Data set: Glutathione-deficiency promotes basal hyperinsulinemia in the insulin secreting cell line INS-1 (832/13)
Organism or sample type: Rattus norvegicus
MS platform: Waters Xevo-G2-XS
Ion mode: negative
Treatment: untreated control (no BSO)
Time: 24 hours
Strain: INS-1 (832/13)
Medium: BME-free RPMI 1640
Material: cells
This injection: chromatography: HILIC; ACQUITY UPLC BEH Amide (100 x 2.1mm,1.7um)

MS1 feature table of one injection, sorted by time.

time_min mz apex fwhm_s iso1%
0.62 188.038 4.2e4 3 9
0.62 218.097 2.5e4 2 17
0.62 319.263 1.2e4 1 -
0.62 541.322 9.6e3 2 46
0.62 467.262 9.0e3 2 -
0.62 661.516 6.0e3 1 -
0.62 303.550 5.9e4 1 -
0.62 609.488 5.6e4 2 35
0.62 607.470 4.4e4 2 39
0.62 299.202 4.4e4 2 16
0.62 295.263 3.8e4 2 -
0.62 635.503 1.6e4 2 38
0.62 297.280 1.4e4 2 23
0.62 655.475 1.2e4 2 -
0.62 327.558 1.2e4 1 -
0.62 291.233 1.1e4 2 -
0.62 371.220 1.1e4 2 33
0.62 293.248 9.3e3 1 -
0.62 240.076 9.2e3 2 -
0.62 613.516 7.3e3 2 -
0.62 407.352 6.8e3 1 -
0.62 679.473 6.4e3 2 -
0.62 787.540 6.0e3 4 -
0.63 282.560 7.9e4 2 -
0.63 285.441 4.9e4 2 -
0.63 633.485 4.5e4 2 36
0.63 631.468 3.2e4 2 43
0.63 368.241 2.9e4 3 20
0.63 653.459 2.1e4 2 52
0.63 629.456 2.1e4 3 44
0.63 286.439 2.0e4 1 -
0.63 286.550 1.9e4 2 -
0.63 146.964 1.8e4 4 -
0.63 470.208 1.5e4 1 36
0.63 393.230 1.1e4 1 -
0.63 533.204 1.1e4 2 44
0.63 475.242 7.6e3 3 -
0.63 367.230 6.1e3 2 -
0.63 589.515 8.4e4 2 34
0.63 349.236 2.5e4 3 22
0.63 605.455 2.1e4 3 40
0.63 365.265 2.1e4 2 -
0.63 891.742 8.7e3 2 -
0.63 950.485 6.5e3 4 65
0.63 889.725 6.0e3 2 66
0.64 583.471 5.9e4 2 35
0.64 351.252 3.2e4 3 19
0.64 364.210 1.3e4 2 -
0.64 361.231 1.0e4 2 -
0.64 573.488 6.6e3 2 37
0.64 581.455 3.7e4 2 34
0.64 180.033 2.5e4 2 -
0.64 347.220 1.6e4 3 -
0.65 863.708 5.9e3 2 55
0.65 93.032 4.6e4 2 5
0.65 228.069 4.1e4 2 -
0.65 579.440 9.6e3 3 29
0.66 259.241 3.0e4 2 -
0.66 386.235 2.3e4 3 24
0.66 547.470 1.0e4 2 37
0.66 332.169 8.4e3 2 -
0.66 839.712 8.0e3 2 59
0.66 376.252 7.8e3 3 29
0.66 837.694 7.7e3 2 45
0.66 835.681 7.7e3 2 69
0.66 257.382 8.7e4 2 -
0.66 555.439 4.3e4 2 31
0.66 533.689 2.2e4 2 -
0.66 549.429 1.6e4 2 35
0.66 461.292 7.1e3 3 32
0.67 171.012 7.3e4 2 8
0.67 531.438 7.1e4 2 29
0.67 337.234 5.9e4 3 18
0.67 340.207 4.4e4 3 -
0.67 811.679 2.7e4 2 51
0.67 601.444 1.4e4 2 -
0.67 174.022 7.9e3 2 -
0.67 809.664 6.0e3 2 47
0.67 360.222 6.5e4 2 19
0.67 519.438 2.3e4 2 -
0.67 221.994 8.8e3 2 -
0.67 373.201 7.2e3 2 -
0.67 156.994 6.7e3 2 -
0.67 615.457 6.2e3 2 -
0.68 249.032 4.4e4 1 -
0.68 239.201 3.0e4 2 -
0.68 529.424 1.2e4 2 35
0.68 348.222 1.2e4 4 -
0.68 468.217 1.2e4 4 39
0.68 212.223 1.2e4 3 -
0.68 154.946 1.1e4 4 -
0.68 172.957 9.8e3 4 -
0.68 731.599 6.3e3 3 60
0.68 193.089 3.5e4 2 12
0.68 477.394 3.4e4 2 29
0.68 503.405 1.4e4 1 -
0.68 167.061 1.3e4 2 -
0.68 491.407 1.0e4 1 -
0.68 1143.728 9.9e3 2 65
0.68 483.167 8.1e3 3 -
0.68 904.499 7.9e3 3 54
0.69 841.800 8.2e4 1 -
0.69 334.206 6.6e4 2 16
0.69 843.815 4.3e4 1 -
0.69 249.187 3.4e4 1 -
0.69 320.189 3.2e4 2 -
0.69 226.187 3.2e4 2 -
0.69 182.044 3.1e4 2 -
0.69 867.816 1.8e4 1 -
0.69 1069.714 1.5e4 2 59
0.69 1097.744 1.4e4 3 69
0.69 223.170 1.4e4 2 -
0.69 887.509 1.3e4 2 42
0.69 855.520 9.0e3 3 -
0.69 138.055 8.9e3 2 -
0.69 1095.730 8.0e3 2 58
0.69 1119.727 8.0e3 2 64
0.69 1067.696 6.0e3 2 -
0.69 357.151 7.8e4 2 22
0.69 831.521 4.9e4 2 -
0.69 857.535 4.9e4 2 42
0.69 818.029 3.7e4 1 -
0.69 663.535 3.0e4 2 40
0.69 332.174 2.3e4 2 33
0.69 258.036 1.9e4 2 -
0.69 830.507 1.1e4 2 -
0.69 318.156 6.1e3 1 -
0.69 325.669 5.9e3 2 -
0.69 860.557 5.8e3 2 -
0.70 821.055 9.1e4 2 -
0.70 661.522 8.6e4 2 47
0.70 785.532 8.1e4 2 33
0.70 796.036 7.2e4 1 -
0.70 809.534 7.2e4 2 34
0.70 767.771 6.0e4 1 -
0.70 833.537 6.0e4 2 33
0.70 763.459 4.9e4 2 -
0.70 811.549 4.7e4 2 39
0.70 316.086 3.8e4 2 -
0.70 794.016 3.8e4 1 -
0.70 787.458 3.0e4 2 -
0.70 196.087 2.6e4 2 -
0.70 797.817 2.3e4 1 -
0.70 228.045 1.8e4 1 -
0.70 677.548 1.6e4 1 43
0.70 813.475 1.2e4 1 -
0.70 274.113 1.1e4 2 -
0.70 187.098 1.1e4 3 -
0.70 673.521 9.6e3 2 -
0.70 301.124 8.3e3 2 -
0.70 449.359 7.9e3 1 -
0.70 280.050 6.5e3 1 -
0.71 739.457 7.8e4 2 45
0.71 746.005 6.7e4 1 -
0.71 755.486 6.4e4 2 44
0.71 162.103 4.7e4 2 -
0.71 675.536 4.3e4 2 48
0.71 729.472 3.6e4 2 44
0.71 206.093 3.6e4 2 -
0.71 713.441 2.4e4 1 -
0.71 399.310 1.9e4 1 -
0.71 197.154 1.7e4 2 -
0.71 753.479 1.7e4 2 -
0.71 434.236 1.4e4 2 44
0.71 160.087 1.1e4 1 -
0.71 260.096 1.0e4 2 -
0.71 727.454 9.7e3 1 -
0.71 703.456 8.1e3 1 -
0.71 105.031 7.0e3 1 -
0.71 383.317 5.9e3 2 -
0.71 419.256 7.9e4 1 -
0.71 417.240 6.5e4 2 -
0.71 364.181 3.1e4 1 -
0.71 367.143 3.0e4 2 -
0.71 343.156 1.8e4 1 -
0.71 803.530 1.7e4 3 -
0.71 463.224 1.4e4 1 -
0.71 421.329 1.0e4 1 -
0.72 189.033 9.0e4 1 -
0.72 547.322 8.2e4 2 37
0.72 400.181 5.9e4 1 -
0.72 323.220 4.8e4 2 -
0.72 252.107 4.1e4 1 -
0.72 691.456 3.7e4 2 39
0.72 597.295 3.0e4 1 -
0.72 319.226 2.9e4 1 -
0.72 389.208 2.1e4 2 -
0.72 183.138 1.4e4 1 -
0.72 167.107 1.2e4 3 -
0.72 497.165 8.0e4 1 -
0.72 543.284 7.1e4 1 -
0.72 482.291 5.2e4 2 -
0.72 175.017 4.8e4 2 -
0.72 519.147 4.5e4 2 -
0.72 499.322 4.1e4 1 -
0.72 402.301 3.6e4 1 -
0.72 549.331 3.4e4 1 -
0.72 243.195 2.7e4 2 -
0.72 321.241 2.4e4 1 -
0.72 241.181 2.3e4 2 -
0.72 335.078 2.3e4 2 -
0.72 129.055 2.1e4 2 -
0.72 587.340 2.1e4 2 -
0.72 207.139 2.0e4 2 -
0.72 573.287 1.8e4 2 -
0.72 433.327 1.5e4 2 -
0.72 407.255 1.4e4 2 -
0.72 517.309 1.2e4 2 -
0.72 705.471 1.1e4 4 -
0.73 255.088 8.1e4 2 -
0.73 978.717 7.2e4 1 42
0.73 190.087 7.1e4 1 -
0.73 390.265 6.1e4 2 -
0.73 356.278 5.7e4 2 24
0.73 938.684 4.6e4 1 48
0.73 209.153 4.0e4 1 -
0.73 313.238 3.8e4 2 23
0.73 447.289 3.7e4 2 -
0.73 370.297 3.5e4 1 -
0.73 434.213 3.5e4 1 -
0.73 384.312 3.3e4 2 -
0.73 382.296 3.1e4 1 -
0.73 964.706 3.0e4 1 74
0.73 177.090 3.0e4 1 -
0.73 427.318 2.9e4 2 -
0.73 187.133 2.8e4 2 -
0.73 972.670 2.7e4 1 58
0.73 946.657 2.6e4 1 61
0.73 638.858 2.4e4 1 79
0.73 414.266 2.4e4 2 -
0.73 552.271 2.4e4 2 -
0.73 360.254 2.3e4 1 -
0.73 962.679 2.3e4 1 64
0.73 338.270 2.3e4 1 -
0.73 406.260 2.1e4 2 -
0.73 539.291 2.0e4 1 -
0.73 937.664 1.9e4 1 -
0.73 492.301 1.8e4 2 -
0.73 651.868 1.7e4 1 -
0.73 184.001 1.7e4 1 -
0.73 205.124 1.5e4 1 -
0.73 1004.740 1.5e4 2 -
0.73 490.295 1.5e4 1 -
0.73 1003.723 1.4e4 1 -
0.73 173.117 1.3e4 2 -
0.73 990.713 1.1e4 1 -
0.73 960.662 1.1e4 1 -
0.73 898.652 6.8e4 1 55
0.73 342.265 6.4e4 2 -
0.73 880.606 5.9e4 3 42
0.73 825.559 5.2e4 4 -
0.73 528.272 4.8e4 1 -
0.73 896.640 4.0e4 2 -
0.73 914.690 4.0e4 2 46
0.73 315.253 4.0e4 2 -
0.73 508.305 3.1e4 1 -
0.73 306.101 2.7e4 3 -
0.73 920.639 2.5e4 2 -
0.73 748.808 2.5e4 1 -
0.73 694.471 1.8e4 2 -
0.73 906.624 1.7e4 2 64
0.73 908.671 1.5e4 2 -
0.73 445.272 1.1e4 4 -
0.74 734.491 9.1e4 2 -
0.74 812.543 8.1e4 3 41
0.74 756.555 6.5e4 4 41
0.74 710.479 4.9e4 2 55
0.74 764.806 4.3e4 1 -
0.74 762.792 3.4e4 1 -
0.74 696.480 3.0e4 3 -
0.74 669.455 3.0e4 2 -
0.74 808.577 2.9e4 3 -
0.74 918.617 1.5e4 3 72
0.74 533.288 1.1e4 3 -
0.74 730.540 8.8e4 3 40
0.74 671.466 8.5e4 4 56
0.74 686.479 8.1e4 2 41
0.74 780.555 8.0e4 3 45
0.74 700.498 6.8e4 3 35
0.74 728.524 6.6e4 3 47
0.74 894.623 5.6e4 3 55
0.74 726.515 5.4e4 3 -
0.74 698.487 5.2e4 3 -
0.74 702.510 4.8e4 3 39
0.74 645.450 3.5e4 3 -
0.74 766.823 3.0e4 3 -
0.74 862.568 2.6e4 3 60
0.74 904.612 2.1e4 3 76
0.74 704.464 1.9e4 3 -
0.74 660.465 1.9e4 3 41
0.74 685.479 1.6e4 3 -
0.74 837.556 1.4e4 4 -
0.74 617.418 9.9e3 2 -
0.75 697.480 5.9e4 4 -
0.75 699.495 5.3e4 4 -
0.75 695.467 5.1e4 4 -
0.75 891.598 5.1e4 3 -
0.75 643.432 2.2e4 3 62
0.75 662.477 2.2e4 2 -
0.75 784.586 2.0e4 3 -
0.75 676.493 7.0e3 2 -
0.75 510.291 9.3e3 2 -
0.75 159.101 5.9e3 3 -
0.76 156.102 2.5e4 4 -
0.76 176.071 1.0e4 4 -
0.76 200.092 1.3e4 4 -
0.76 694.459 9.6e3 2 -
0.77 76.969 3.2e4 5 -
0.77 1036.797 5.7e3 8 -
0.77 337.205 6.6e3 2 -
0.78 129.091 1.4e4 5 -
0.78 178.982 6.3e3 16 -
0.78 119.016 2.2e4 13 -
0.80 158.060 1.3e4 7 -
0.81 1012.797 6.3e3 19 59
0.82 953.707 9.3e3 3 -
0.82 327.182 9.0e3 39 -
0.83 143.228 6.7e4 3 -
0.83 256.237 4.8e4 35 -
0.84 282.254 1.3e4 3 -
0.84 282.251 1.3e4 6 -
0.84 337.235 1.1e4 9 -
0.84 340.203 1.0e4 41 -
0.84 312.171 9.0e3 73 -
0.85 171.137 6.6e4 3 10
0.86 255.395 6.1e3 15 -
0.86 167.978 4.5e4 9 -
0.86 256.962 1.7e4 13 -
0.86 149.986 1.6e4 9 -
0.86 268.098 5.7e3 15 -
0.88 232.925 2.9e4 8 -
0.88 216.043 1.0e4 13 -
0.89 914.688 1.4e4 3 55
0.89 239.125 1.3e4 3 18
0.89 265.146 1.0e4 61 20
0.89 916.698 9.0e3 3 45
0.89 938.687 8.9e3 3 59
0.89 661.519 8.1e3 4 53
0.89 819.524 5.0e4 7 50
0.89 323.220 2.5e4 3 17
0.89 888.671 1.6e4 3 45
0.89 282.065 1.1e4 9 -
0.89 916.705 7.9e3 3 51
0.90 237.090 7.0e3 44 -
0.90 148.039 4.1e4 37 -
0.91 284.270 3.1e4 3 -
0.91 795.518 2.1e4 2 -
0.91 189.033 8.3e3 5 -
0.94 281.247 8.6e4 23 -
0.95 843.582 8.9e3 2 -
0.95 902.686 6.9e4 4 44
0.95 924.672 6.0e4 4 48
0.95 225.111 5.1e4 16 12
0.95 872.640 3.3e4 4 49
0.95 926.685 3.1e4 4 42
0.95 950.689 3.0e4 4 -
0.95 449.360 8.5e3 6 28
0.95 261.077 6.9e3 3 -
0.95 349.169 6.7e3 5 -
0.95 870.624 5.7e3 4 49
0.96 928.703 3.8e4 4 48
0.96 143.900 2.0e4 2 -
0.96 295.263 1.9e4 13 21
0.96 898.656 1.7e4 5 52
0.96 475.301 1.7e4 3 25
0.96 282.251 1.5e4 17 -
0.96 421.329 1.4e4 6 29
0.96 269.249 9.3e3 7 -
0.96 949.678 7.5e3 5 -
0.96 860.642 5.7e3 5 51
0.96 211.094 4.3e4 6 -
0.96 847.622 1.0e4 8 54
0.97 337.203 6.7e3 5 -
0.97 271.225 7.2e3 3 -
0.99 440.194 7.4e4 4 20
0.99 175.017 6.8e3 7 -
0.99 255.088 6.5e3 8 -
0.99 282.065 5.8e3 3 -
0.99 462.177 6.8e3 6 26
1.01 248.973 1.4e4 17 -
1.01 810.463 1.2e4 12 40
1.01 838.487 1.1e4 11 41
1.01 836.480 8.1e3 12 48
1.01 862.485 6.0e3 7 43
1.02 843.591 9.5e3 29 -
1.02 269.246 8.0e3 6 -
1.04 823.557 1.3e4 3 -
1.04 798.529 8.0e3 17 -
1.04 851.568 7.4e3 12 -
1.05 241.070 6.6e3 12 -
1.06 150.021 6.7e4 13 -
1.06 129.091 1.8e4 4 9
1.06 165.055 1.0e4 15 -
1.06 248.076 2.0e4 2 -
1.07 552.320 1.5e4 14 33
1.07 820.588 1.1e4 11 -
1.07 107.035 1.1e4 15 -
1.07 801.555 7.8e3 10 -
1.07 580.352 7.1e3 15 39
1.08 250.112 2.5e4 5 15
